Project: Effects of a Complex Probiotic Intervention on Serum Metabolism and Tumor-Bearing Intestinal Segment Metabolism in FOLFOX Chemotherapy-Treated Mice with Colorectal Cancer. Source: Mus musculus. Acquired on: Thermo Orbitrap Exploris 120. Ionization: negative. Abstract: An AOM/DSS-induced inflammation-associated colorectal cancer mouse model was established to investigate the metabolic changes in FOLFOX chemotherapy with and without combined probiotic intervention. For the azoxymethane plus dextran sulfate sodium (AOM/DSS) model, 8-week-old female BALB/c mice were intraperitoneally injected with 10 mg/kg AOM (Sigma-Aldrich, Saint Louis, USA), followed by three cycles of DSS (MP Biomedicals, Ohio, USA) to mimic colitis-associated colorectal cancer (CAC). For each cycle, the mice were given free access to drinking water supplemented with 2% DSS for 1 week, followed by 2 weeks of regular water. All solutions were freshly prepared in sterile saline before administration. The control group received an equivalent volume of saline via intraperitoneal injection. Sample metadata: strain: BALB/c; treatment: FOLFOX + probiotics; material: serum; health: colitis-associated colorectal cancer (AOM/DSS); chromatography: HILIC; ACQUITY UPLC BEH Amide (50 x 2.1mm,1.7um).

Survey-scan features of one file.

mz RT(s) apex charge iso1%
435.843 6 2.1e4 - -
142.012 7 2.1e4 - -
94.977 8 2.6e4 - -
377.235 9 2.4e4 - -
507.778 10 2.1e4 - -
171.027 10 2.0e4 - -
248.972 12 2.6e5 - -
353.825 12 1.6e6 - -
431.736 12 1.5e6 - -
119.017 12 1.0e6 - -
355.822 12 8.7e5 - -
294.180 13 6.9e5 - -
353.199 14 1.4e6 - -
363.017 14 1.3e6 - -
73.029 14 1.0e6 - -
495.312 15 1.5e6 - -
250.144 15 1.1e6 - -
353.213 15 5.8e5 - -
294.004 15 1.5e6 - -
1038.782 16 1.9e6 - -
511.344 16 1.8e6 - -
400.033 16 1.7e6 - -
1034.752 16 1.3e6 - -
309.978 16 9.8e5 - -
233.983 16 9.6e5 - -
203.001 17 1.1e6 - -
312.952 17 9.0e5 - -
249.957 17 1.2e6 - -
865.638 20 1.7e6 - -
1015.807 21 1.6e6 - -
983.812 21 1.8e6 - -
764.552 21 1.6e6 - -
981.797 22 1.4e6 - -
573.427 22 8.5e5 - -
605.454 23 1.5e6 - -
1132.790 23 1.5e6 - -
70.312 23 1.4e6 - -
423.219 23 1.4e6 - -
465.302 23 7.4e5 - -
280.215 23 1.7e6 - -
